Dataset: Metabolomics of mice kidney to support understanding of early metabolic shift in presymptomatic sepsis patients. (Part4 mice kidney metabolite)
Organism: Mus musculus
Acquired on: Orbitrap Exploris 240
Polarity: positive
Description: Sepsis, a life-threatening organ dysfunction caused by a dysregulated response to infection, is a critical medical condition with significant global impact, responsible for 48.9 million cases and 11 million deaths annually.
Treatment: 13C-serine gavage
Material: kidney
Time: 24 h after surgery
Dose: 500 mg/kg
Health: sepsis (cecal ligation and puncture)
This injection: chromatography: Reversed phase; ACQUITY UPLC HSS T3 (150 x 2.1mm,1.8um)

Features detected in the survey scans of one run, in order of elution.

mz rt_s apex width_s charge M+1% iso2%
253.152 367 2.9e6 6 1 9 -
574.329 367 1.9e6 3 - - -
601.331 367 1.8e6 3 2 67 -
261.145 367 8.8e5 3 - - -
575.369 367 7.6e5 3 3 105 -
520.335 367 7.4e5 2 - - -
206.045 367 6.9e5 3 - - -
383.222 367 5.6e5 3 3 53 -
668.029 367 5.4e5 3 3 133 -
318.203 367 4.5e5 3 - - -
235.111 368 2.9e6 3 - - -
408.235 368 2.8e6 3 2 35 -
348.177 368 2.6e6 3 - - -
160.088 368 1.9e6 3 - - -
502.290 368 1.9e6 3 2 58 -
223.108 368 1.8e6 3 - - -
312.153 368 1.5e6 5 - - -
570.306 368 1.4e6 3 3 82 -
670.020 368 1.4e6 3 3 117 -
180.063 368 1.3e6 2 - - -
656.344 368 9.2e5 3 3 89 -
551.773 368 9.0e5 3 2 62 -
576.336 368 9.0e5 3 - - -
322.176 368 8.1e5 3 - - -
393.223 368 7.6e5 5 - - -
331.198 368 6.8e5 5 - - -
815.464 368 6.3e5 3 - - -
159.076 368 5.8e5 3 - - -
492.761 368 4.4e5 3 - - -
276.134 369 2.7e6 3 - - -
401.251 369 2.5e6 3 - - -
484.733 369 2.5e6 3 2 51 -
203.139 369 2.1e6 3 - - -
172.097 369 1.9e6 3 - - -
212.089 369 1.8e6 3 - - -
689.353 369 1.4e6 3 3 91 -
507.244 369 1.3e6 3 2 61 -
283.177 369 1.2e6 3 - - -
556.831 369 1.1e6 3 - - -
458.309 369 1.1e6 3 1 24 -
